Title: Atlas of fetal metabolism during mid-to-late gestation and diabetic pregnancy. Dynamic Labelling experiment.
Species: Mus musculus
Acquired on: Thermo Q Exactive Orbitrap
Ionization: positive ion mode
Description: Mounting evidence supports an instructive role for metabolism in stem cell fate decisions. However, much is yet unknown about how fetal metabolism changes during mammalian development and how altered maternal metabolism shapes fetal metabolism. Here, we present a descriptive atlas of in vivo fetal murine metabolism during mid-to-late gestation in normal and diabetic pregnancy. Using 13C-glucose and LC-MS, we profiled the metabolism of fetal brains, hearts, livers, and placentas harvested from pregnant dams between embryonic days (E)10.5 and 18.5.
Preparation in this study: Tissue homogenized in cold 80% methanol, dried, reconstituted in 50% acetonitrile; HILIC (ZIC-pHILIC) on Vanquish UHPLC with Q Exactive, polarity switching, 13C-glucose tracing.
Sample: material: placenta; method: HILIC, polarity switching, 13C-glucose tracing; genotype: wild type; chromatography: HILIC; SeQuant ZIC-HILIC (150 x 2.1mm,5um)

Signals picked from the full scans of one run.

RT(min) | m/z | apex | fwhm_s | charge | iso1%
8.35 | 799.409 | 1.1e4 | 36 | - | -
8.35 | 212.074 | 9.3e3 | 70 | - | -
8.35 | 535.144 | 9.3e3 | 16 | - | -
8.35 | 444.959 | 9.1e3 | 13 | - | -
8.35 | 275.170 | 8.7e3 | 16 | - | -
8.35 | 424.984 | 8.6e3 | 16 | - | -
8.35 | 377.144 | 8.4e3 | 27 | - | -
8.35 | 112.076 | 8.3e3 | 95 | - | -
8.35 | 878.449 | 8.1e3 | 40 | - | -
8.35 | 290.084 | 6.9e3 | 16 | - | -
8.35 | 131.053 | 6.6e3 | 40 | - | -
8.35 | 140.070 | 5.1e3 | 301 | - | -
8.40 | 305.948 | 2.4e4 | 33 | - | -
8.40 | 799.227 | 2.3e4 | 26 | - | -
8.40 | 134.044 | 2.2e4 | 30 | - | -
8.40 | 304.160 | 1.4e4 | 30 | - | -
8.40 | 321.921 | 1.0e4 | 16 | - | -
8.40 | 770.276 | 8.4e3 | 13 | - | -
8.40 | 121.966 | 7.4e3 | 215 | - | -
8.40 | 423.898 | 7.1e3 | 16 | - | -
8.40 | 321.951 | 5.9e3 | 26 | - | -
8.45 | 152.070 | 5.7e4 | 23 | - | -
8.45 | 110.060 | 3.8e4 | 26 | - | -
8.45 | 732.458 | 2.9e4 | 33 | - | -
8.45 | 147.112 | 2.9e4 | 23 | - | -
8.45 | 748.295 | 2.8e4 | 23 | - | -
8.45 | 283.966 | 2.6e4 | 23 | - | -
8.45 | 798.772 | 2.3e4 | 40 | - | -
8.45 | 298.136 | 2.0e4 | 16 | - | -
8.45 | 198.076 | 1.7e4 | 23 | - | -
8.45 | 743.045 | 1.3e4 | 23 | - | -
8.45 | 403.924 | 9.2e3 | 20 | - | -
8.45 | 401.917 | 9.0e3 | 20 | - | -
8.45 | 99.044 | 6.5e3 | 30 | - | -
8.51 | 562.152 | 5.8e4 | 23 | 1 | 19
8.51 | 144.982 | 4.7e4 | 207 | - | -
8.51 | 293.097 | 3.8e4 | 13 | - | -
8.51 | 191.066 | 2.6e4 | 23 | - | -
8.51 | 158.922 | 2.5e4 | 26 | - | -
8.51 | 271.068 | 2.1e4 | 17 | - | -
8.51 | 176.961 | 2.1e4 | 23 | - | -
8.51 | 278.880 | 1.5e4 | 23 | - | -
8.51 | 212.108 | 1.5e4 | 57 | - | -
8.51 | 240.924 | 1.3e4 | 13 | - | -
8.51 | 482.196 | 1.3e4 | 16 | - | -
8.51 | 372.188 | 1.2e4 | 30 | - | -
8.51 | 207.005 | 7.7e3 | 23 | - | -
8.51 | 257.089 | 5.9e3 | 13 | - | -
8.51 | 149.063 | 4.4e3 | 16 | - | -
8.56 | 447.066 | 7.4e4 | 20 | - | -
8.56 | 262.906 | 5.6e4 | 26 | - | -
8.56 | 346.039 | 4.6e4 | 20 | - | -
8.56 | 231.010 | 2.5e4 | 13 | - | -
8.56 | 380.856 | 1.9e4 | 16 | - | -
8.56 | 382.864 | 1.7e4 | 26 | - | -
8.56 | 179.048 | 9.7e3 | 43 | - | -
8.56 | 398.838 | 8.4e3 | 17 | - | -
8.56 | 244.895 | 8.3e3 | 30 | - | -
8.56 | 743.294 | 8.2e3 | 16 | - | -
8.56 | 354.034 | 7.4e3 | 71 | - | -
8.56 | 198.943 | 7.2e3 | 23 | - | -
8.56 | 425.906 | 6.2e3 | 26 | - | -
8.56 | 105.110 | 5.7e3 | 44 | - | -
8.56 | 219.047 | 5.4e3 | 33 | - | -
8.62 | 100.112 | 8.5e4 | 115 | 1 | 7
8.62 | 283.018 | 6.0e4 | 26 | 1 | 12
8.62 | 109.028 | 4.5e4 | 23 | - | -
8.62 | 233.149 | 4.0e4 | 13 | - | -
8.62 | 437.132 | 2.2e4 | 17 | - | -
8.62 | 247.139 | 1.7e4 | 13 | - | -
8.62 | 293.083 | 1.3e4 | 17 | - | -
8.62 | 249.046 | 1.0e4 | 20 | - | -
8.62 | 880.464 | 8.3e3 | 30 | - | -
8.62 | 183.974 | 7.1e3 | 27 | - | -
8.62 | 289.038 | 6.7e3 | 23 | - | -
8.62 | 880.176 | 6.7e3 | 44 | - | -
8.62 | 286.028 | 6.0e3 | 23 | - | -
8.62 | 122.060 | 5.9e3 | 74 | - | -
8.62 | 148.079 | 5.8e3 | 30 | - | -
8.62 | 116.011 | 4.6e3 | 13 | - | -
8.67 | 631.147 | 6.4e4 | 20 | 1 | 20
8.67 | 313.028 | 3.0e4 | 23 | 1 | 21
8.67 | 237.015 | 2.9e4 | 20 | - | -
8.67 | 145.049 | 2.6e4 | 43 | - | -
8.67 | 178.992 | 2.5e4 | 17 | - | -
8.67 | 220.057 | 2.0e4 | 13 | - | -
8.67 | 140.994 | 1.8e4 | 17 | - | -
8.67 | 212.081 | 1.8e4 | 33 | - | -
8.67 | 653.128 | 1.8e4 | 17 | - | -
8.67 | 222.015 | 1.3e4 | 17 | - | -
8.67 | 221.011 | 1.3e4 | 13 | - | -
8.67 | 204.134 | 1.3e4 | 17 | - | -
8.67 | 285.120 | 1.2e4 | 27 | - | -
8.67 | 300.890 | 1.1e4 | 27 | - | -
8.67 | 246.036 | 1.0e4 | 23 | - | -
8.67 | 83.086 | 8.7e3 | 129 | - | -
8.67 | 256.074 | 7.4e3 | 17 | - | -
8.67 | 298.992 | 6.5e3 | 20 | - | -
8.67 | 338.143 | 5.9e3 | 37 | - | -
8.67 | 89.071 | 5.4e3 | 27 | - | -
8.67 | 433.329 | 5.3e3 | 20 | - | -
8.67 | 121.101 | 4.9e3 | 37 | - | -
8.73 | 506.096 | 8.3e4 | 20 | 1 | 19
8.73 | 232.140 | 5.6e4 | 17 | - | -
8.73 | 290.145 | 2.0e4 | 13 | - | -
8.73 | 180.903 | 1.8e4 | 81 | - | -
8.73 | 528.078 | 1.6e4 | 20 | - | -
8.73 | 522.070 | 1.6e4 | 20 | - | -
8.73 | 144.993 | 1.5e4 | 81 | - | -
8.73 | 323.010 | 1.2e4 | 13 | - | -
8.73 | 329.003 | 7.6e3 | 33 | - | -
8.73 | 322.872 | 6.1e3 | 23 | - | -
8.73 | 401.138 | 5.0e3 | 31 | - | -
8.79 | 244.078 | 7.8e4 | 13 | - | -
8.79 | 273.036 | 2.9e4 | 23 | - | -
8.79 | 261.120 | 2.6e4 | 81 | - | -
8.79 | 219.026 | 2.5e4 | 17 | - | -
8.79 | 265.007 | 1.6e4 | 20 | - | -
8.79 | 647.115 | 1.1e4 | 27 | - | -
8.79 | 116.143 | 1.0e4 | 24 | - | -
8.79 | 163.060 | 1.0e4 | 24 | - | -
8.79 | 260.052 | 9.9e3 | 20 | - | -
8.79 | 216.066 | 9.3e3 | 71 | - | -
8.79 | 234.088 | 6.8e3 | 92 | - | -
8.79 | 234.066 | 6.5e3 | 27 | - | -
8.79 | 441.109 | 6.0e3 | 13 | - | -
8.79 | 372.950 | 5.9e3 | 20 | - | -
8.79 | 94.065 | 4.6e3 | 37 | - | -
8.79 | 150.112 | 4.4e3 | 68 | - | -
8.79 | 114.128 | 4.2e3 | 37 | - | -
8.84 | 730.234 | 3.5e4 | 31 | 1 | 26
8.84 | 487.164 | 3.4e4 | 27 | 1 | 21
8.84 | 198.027 | 3.3e4 | 20 | - | -
8.84 | 181.008 | 2.5e4 | 30 | - | -
8.84 | 543.130 | 2.4e4 | 27 | - | -
8.84 | 220.008 | 2.1e4 | 20 | - | -
8.84 | 252.992 | 1.9e4 | 17 | - | -
8.84 | 262.150 | 1.7e4 | 13 | - | -
8.84 | 85.029 | 1.5e4 | 30 | - | -
8.84 | 708.252 | 1.2e4 | 37 | - | -
8.84 | 139.039 | 1.1e4 | 17 | - | -
8.84 | 505.174 | 1.1e4 | 24 | - | -
8.84 | 171.005 | 1.0e4 | 17 | - | -
8.84 | 191.053 | 4.2e3 | 30 | - | -
8.90 | 422.034 | 8.1e4 | 24 | 1 | 11
8.90 | 97.029 | 5.6e4 | 20 | - | -
8.90 | 823.925 | 2.3e4 | 27 | - | -
8.90 | 590.106 | 2.0e4 | 20 | - | -
8.90 | 567.060 | 1.7e4 | 17 | - | -
8.90 | 587.096 | 1.5e4 | 20 | - | -
8.90 | 292.981 | 1.5e4 | 17 | - | -
8.90 | 595.061 | 1.4e4 | 17 | - | -
8.90 | 303.046 | 1.3e4 | 24 | - | -
8.90 | 738.243 | 1.3e4 | 20 | - | -
8.90 | 730.981 | 8.6e3 | 17 | - | -
8.95 | 589.042 | 8.4e4 | 20 | 1 | 19
8.95 | 134.044 | 7.2e4 | 24 | - | -
8.95 | 199.032 | 7.1e4 | 24 | - | -
8.95 | 611.023 | 4.2e4 | 20 | 1 | 27
8.95 | 274.971 | 1.9e4 | 27 | - | -
8.95 | 177.050 | 1.9e4 | 17 | - | -
8.95 | 471.057 | 1.9e4 | 14 | - | -
8.95 | 290.170 | 1.5e4 | 14 | - | -
8.95 | 307.031 | 1.1e4 | 17 | - | -
8.95 | 366.095 | 9.9e3 | 14 | - | -
8.95 | 286.989 | 9.0e3 | 17 | - | -
8.95 | 156.026 | 8.4e3 | 17 | - | -
8.95 | 329.155 | 7.4e3 | 20 | - | -
8.95 | 227.065 | 6.5e3 | 14 | - | -
8.95 | 626.997 | 6.3e3 | 17 | - | -
8.95 | 100.039 | 5.6e3 | 77 | - | -
9.01 | 706.223 | 5.2e4 | 27 | - | -
9.01 | 988.111 | 3.3e4 | 27 | - | -
9.01 | 823.592 | 3.2e4 | 27 | - | -
9.01 | 988.311 | 3.1e4 | 24 | - | -
9.01 | 618.446 | 2.9e4 | 17 | - | -
9.01 | 617.695 | 2.8e4 | 24 | - | -
9.01 | 823.425 | 2.6e4 | 24 | 3 | 167
9.01 | 987.910 | 2.1e4 | 27 | 1 | 45
9.01 | 298.051 | 1.8e4 | 14 | - | -
9.01 | 465.049 | 1.6e4 | 14 | - | -
9.01 | 633.005 | 1.4e4 | 17 | - | -
9.01 | 201.098 | 1.4e4 | 17 | - | -
9.01 | 404.093 | 1.1e4 | 14 | - | -
9.01 | 284.888 | 1.1e4 | 64 | - | -
9.01 | 319.160 | 9.3e3 | 24 | - | -
9.01 | 618.572 | 9.0e3 | 37 | - | -
9.01 | 987.708 | 8.9e3 | 28 | - | -
9.01 | 617.043 | 7.5e3 | 17 | - | -
9.01 | 880.316 | 6.3e3 | 37 | - | -
9.07 | 618.196 | 7.4e4 | 24 | - | -
9.07 | 617.820 | 7.1e4 | 27 | 2 | 49
9.07 | 706.080 | 6.8e4 | 27 | - | -
9.07 | 705.936 | 5.4e4 | 21 | - | -
9.07 | 706.366 | 4.7e4 | 27 | - | -
9.07 | 102.128 | 3.1e4 | 28 | - | -
9.07 | 706.509 | 2.9e4 | 24 | - | -
9.07 | 988.512 | 2.2e4 | 27 | - | -
9.07 | 538.081 | 1.9e4 | 17 | - | -
9.07 | 706.652 | 1.9e4 | 21 | - | -
